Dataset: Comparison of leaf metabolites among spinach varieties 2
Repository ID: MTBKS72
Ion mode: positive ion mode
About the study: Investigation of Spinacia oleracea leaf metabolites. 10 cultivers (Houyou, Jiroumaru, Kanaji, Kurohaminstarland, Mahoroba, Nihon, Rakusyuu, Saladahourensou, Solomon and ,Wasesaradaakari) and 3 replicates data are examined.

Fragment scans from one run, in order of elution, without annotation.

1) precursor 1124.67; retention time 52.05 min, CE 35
863.52/3 864.56/2 898.50/2 899.55/2 994.58/6 995.60/6 1037.66/3 1038.71/4 1065.71/100 1066.66/95 1095.65/4 1096.69/5 1105.70/22 1106.68/25

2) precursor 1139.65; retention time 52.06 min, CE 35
914.60/1 1010.55/5 1037.57/1 1053.59/2 1081.57/100 1082.61/2 1111.58/2 1121.57/35 1122.61/2

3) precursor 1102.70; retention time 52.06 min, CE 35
485.28/23 486.28/23 607.23/8 608.32/9 647.32/20 648.45/30 665.30/80 666.32/100 892.58/14 971.43/11 1043.56/10 1044.53/22 1083.85/11 1084.70/39

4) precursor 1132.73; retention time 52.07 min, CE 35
592.58/7 654.62/10 878.54/100 891.72/13 913.41/9 1063.73/18

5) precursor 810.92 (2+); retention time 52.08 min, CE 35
666.11/21 680.10/75 681.02/7 722.68/21 736.35/100 737.03/76 787.90/22 788.60/23 793.17/11 1065.45/12 1066.49/6 1164.58/27 1165.54/15 1221.59/9

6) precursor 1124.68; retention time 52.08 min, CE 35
863.51/3 864.54/2 898.58/2 994.64/8 995.73/7 1037.61/3 1038.64/3 1065.64/100 1066.64/97 1067.63/2 1095.62/3 1096.67/4 1105.66/24 1106.65/25

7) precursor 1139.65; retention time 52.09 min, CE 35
914.55/1 1010.57/4 1053.62/3 1081.61/100 1082.61/2 1111.58/2 1121.64/38

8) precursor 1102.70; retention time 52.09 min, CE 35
339.15/12 485.41/27 486.32/26 487.24/8 585.59/9 647.31/28 648.29/29 665.28/82 666.34/100 892.38/16 893.44/10 1044.51/31 1083.87/14 1084.71/48

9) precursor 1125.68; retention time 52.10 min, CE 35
864.55/2 900.61/2 995.73/4 996.60/6 1038.71/1 1039.73/4 1063.66/2 1065.96/4 1066.83/51 1067.69/100 1068.67/2 1097.76/4 1106.67/9 1107.70/29

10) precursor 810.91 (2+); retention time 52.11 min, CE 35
666.07/13 679.89/27 680.52/22 722.59/13 736.61/100 737.47/9 788.12/15 793.23/8 1065.52/7 1066.65/5 1164.57/14 1165.62/10 1221.64/5 1222.57/4

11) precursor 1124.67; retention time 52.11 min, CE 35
863.53/2 864.63/3 898.66/1 994.65/4 995.63/7 1037.60/2 1038.60/3 1062.74/1 1065.63/53 1066.64/100 1067.62/2 1096.63/3 1105.64/11 1106.68/26

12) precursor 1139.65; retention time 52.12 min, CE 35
879.54/1 914.53/1 1010.53/4 1053.68/3 1081.61/100 1082.51/2 1111.68/2 1121.64/35
